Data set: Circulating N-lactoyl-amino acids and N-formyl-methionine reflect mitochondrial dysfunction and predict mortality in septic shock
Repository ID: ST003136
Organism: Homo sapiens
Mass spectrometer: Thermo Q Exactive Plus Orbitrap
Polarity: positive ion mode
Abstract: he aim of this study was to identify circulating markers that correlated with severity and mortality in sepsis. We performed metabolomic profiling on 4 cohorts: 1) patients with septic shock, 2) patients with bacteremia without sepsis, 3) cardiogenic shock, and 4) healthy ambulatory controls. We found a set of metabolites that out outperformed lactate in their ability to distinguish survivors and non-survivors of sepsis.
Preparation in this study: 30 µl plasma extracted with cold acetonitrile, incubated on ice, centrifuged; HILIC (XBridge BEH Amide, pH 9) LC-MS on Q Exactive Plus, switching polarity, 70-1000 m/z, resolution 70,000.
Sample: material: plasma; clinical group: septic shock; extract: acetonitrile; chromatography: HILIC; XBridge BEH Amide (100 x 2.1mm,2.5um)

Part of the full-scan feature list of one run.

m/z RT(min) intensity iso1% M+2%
231.084 2.60 1.7e5 - -
238.107 2.60 1.7e5 - -
397.111 2.60 1.6e5 - -
202.070 2.60 1.6e5 - -
330.228 2.62 3.2e5 18 -
188.014 2.62 2.4e5 - -
237.038 2.64 3.5e5 - -
234.043 2.64 3.4e5 - -
272.186 2.64 2.3e5 17 -
382.259 2.64 1.7e5 - -
137.060 2.64 1.5e5 - -
208.112 2.64 1.4e5 - -
221.065 2.66 1.3e6 7 -
180.088 2.66 1.2e6 6 -
171.088 2.66 8.5e5 7 -
198.076 2.66 5.8e5 - -
188.032 2.66 2.9e5 - -
132.048 2.66 2.2e5 - -
90.037 2.66 2.1e5 - -
108.048 2.66 1.5e5 - -
234.116 2.66 1.4e5 - -
116.071 2.67 1.7e6 6 -
139.050 2.67 4.9e5 - -
201.123 2.67 4.2e5 - -
211.119 2.67 2.8e5 - -
196.083 2.67 2.2e5 - -
113.071 2.67 1.3e5 - -
300.217 2.69 1.2e6 - -
167.093 2.69 9.5e5 11 -
245.096 2.69 3.7e5 - -
222.149 2.69 1.7e5 - -
356.243 2.71 9.0e5 21 -
359.262 2.71 7.6e5 12 -
274.074 2.71 2.6e5 15 -
493.650 2.71 2.4e5 75 -
171.113 2.71 2.0e5 - -
464.299 2.71 1.6e5 - -
478.975 2.73 2.1e5 - -
342.098 2.73 1.4e5 - -
240.159 2.75 1.5e6 14 -
142.061 2.75 1.1e6 6 -
210.076 2.75 6.5e5 - -
301.220 2.75 2.3e5 - -
128.086 2.75 1.9e5 - -
320.116 2.77 3.8e5 20 -
523.001 2.77 2.2e5 72 -
128.087 2.77 2.0e5 - -
398.240 2.77 1.7e5 - -
353.086 2.77 1.7e5 - -
709.446 2.77 1.3e5 63 -
235.119 2.81 1.6e6 10 -
102.055 2.81 1.1e6 5 -
214.053 2.81 1.0e6 9 -
149.023 2.81 7.2e5 - -
129.079 2.81 3.6e5 - -
146.081 2.81 3.2e5 - -
508.326 2.81 2.5e5 60 -
154.098 2.81 2.2e5 - -
152.071 2.81 2.1e5 - -
206.045 2.81 2.0e5 - -
194.118 2.81 1.6e5 - -
254.046 2.81 1.6e5 - -
135.044 2.83 1.3e6 - -
243.050 2.83 1.1e6 10 -
309.121 2.83 9.0e5 13 8
212.103 2.83 4.5e5 - -
329.218 2.83 4.1e5 - -
283.048 2.83 2.8e5 - -
85.028 2.83 2.8e5 - -
273.034 2.83 2.5e5 - -
234.085 2.83 2.3e5 - -
268.077 2.83 2.2e5 - -
248.168 2.83 2.1e5 - -
563.305 2.83 1.9e5 - -
538.011 2.83 1.5e5 61 -
287.233 2.83 1.4e5 - -
281.064 2.83 1.3e5 - -
265.032 2.85 1.1e6 11 -
407.072 2.85 4.2e5 18 -
167.074 2.85 3.0e5 - -
183.074 2.85 2.4e5 - -
281.006 2.85 2.2e5 - -
199.108 2.85 1.8e5 - -
267.074 2.89 1.6e6 - -
305.110 2.89 6.9e5 16 -
105.066 2.89 2.7e5 - -
324.095 2.89 2.1e5 - -
321.084 2.89 1.3e5 - -
140.082 2.91 6.5e5 - -
500.093 2.91 6.1e5 22 -
224.055 2.91 3.5e5 - -
185.071 2.91 3.2e5 - -
552.352 2.91 1.7e5 127 -
223.097 2.91 1.4e5 - -
174.055 2.93 8.6e5 10 -
122.081 2.93 7.2e5 - -
283.129 2.93 6.8e5 17 -
314.171 2.93 6.1e5 - -
143.082 2.93 4.3e5 - -
162.055 2.93 3.8e5 - -
388.124 2.93 3.5e5 - -
194.085 2.93 2.1e5 - -
155.034 2.93 1.7e5 - -
284.062 2.93 1.3e5 - -
248.059 2.95 2.3e6 8 4
560.114 2.95 2.1e6 28 4
393.056 2.95 1.5e6 14 -
319.069 2.95 1.2e6 - -
304.056 2.95 1.1e6 11 5
302.113 2.95 9.3e5 14 -
228.063 2.95 6.1e5 - -
308.185 2.95 6.1e5 - -
196.060 2.95 4.7e5 - -
577.189 2.95 4.4e5 33 -
168.102 2.95 4.3e5 - -
150.091 2.95 4.3e5 - -
107.049 2.95 4.2e5 - -
393.078 2.95 3.8e5 20 -
166.072 2.95 3.5e5 - -
203.089 2.95 2.9e5 - -
573.253 2.95 2.8e5 - -
100.039 2.95 2.7e5 - -
227.114 2.95 2.7e5 - -
512.335 2.95 2.4e5 - -
434.129 2.95 2.4e5 - -
258.185 2.95 2.3e5 - -
269.088 2.95 2.3e5 - -
554.312 2.95 2.1e5 73 -
409.147 2.95 2.1e5 - -
537.676 2.95 1.9e5 - -
404.191 2.95 1.8e5 - -
181.053 2.95 1.8e5 - -
542.104 2.95 1.7e5 - -
439.084 2.95 1.7e5 - -
572.234 2.95 1.7e5 - -
585.270 2.95 1.4e5 - -
263.103 2.95 1.4e5 - -
217.024 2.95 1.3e5 - -
264.087 2.97 3.3e5 - -
355.080 2.97 3.1e5 - -
566.250 2.97 1.6e5 - -
239.048 2.97 1.6e5 - -
549.171 2.97 1.6e5 - -
151.055 2.97 1.5e5 - -
200.037 2.97 1.4e5 - -
184.060 2.97 1.4e5 - -
141.139 2.97 1.2e5 - -
170.045 2.99 4.4e5 - -
583.201 2.99 2.4e5 27 -
207.105 2.99 2.3e5 - -
136.112 2.99 2.2e5 - -
202.047 2.99 2.1e5 - -
75.055 2.99 1.7e5 - -
380.191 2.99 1.7e5 - -
166.050 3.01 1.7e6 10 -
121.028 3.01 1.5e6 9 -
112.051 3.01 1.4e6 - -
308.085 3.01 1.1e6 14 -
565.200 3.01 6.5e5 28 -
568.240 3.01 5.7e5 35 -
270.041 3.01 5.0e5 - -
259.165 3.01 4.6e5 - -
484.290 3.01 4.0e5 32 -
208.097 3.01 3.9e5 - -
137.071 3.01 3.7e5 - -
152.058 3.01 3.2e5 - -
221.042 3.01 2.9e5 - -
136.062 3.01 2.3e5 - -
385.148 3.01 2.3e5 - -
125.071 3.01 1.9e5 - -
185.092 3.01 1.9e5 - -
165.066 3.01 1.5e5 - -
359.124 3.01 1.5e5 - -
92.049 3.01 1.3e5 - -
321.059 3.03 1.9e6 11 9
202.086 3.03 1.5e6 - -
341.157 3.03 1.3e6 14 -
587.182 3.03 9.0e5 27 -
585.191 3.03 7.8e5 27 -
303.170 3.03 5.1e5 - -
575.243 3.03 4.8e5 26 -
324.059 3.03 4.1e5 - -
568.200 3.03 2.6e5 - -
174.076 3.03 2.0e5 - -
339.166 3.03 2.0e5 - -
344.243 3.03 1.8e5 - -
603.155 3.03 1.7e5 - -
320.073 3.03 1.7e5 - -
326.038 3.03 1.6e5 - -
590.181 3.03 1.6e5 - -
162.058 3.03 1.3e5 - -
407.131 3.03 1.3e5 - -
178.086 3.03 1.2e5 - -
218.048 3.05 8.1e5 9 -
242.066 3.05 6.2e5 10 -
583.255 3.05 4.9e5 46 -
417.165 3.05 2.4e5 29 -
127.061 3.05 2.3e5 - -
173.043 3.05 2.2e5 - -
167.057 3.05 1.9e5 - -
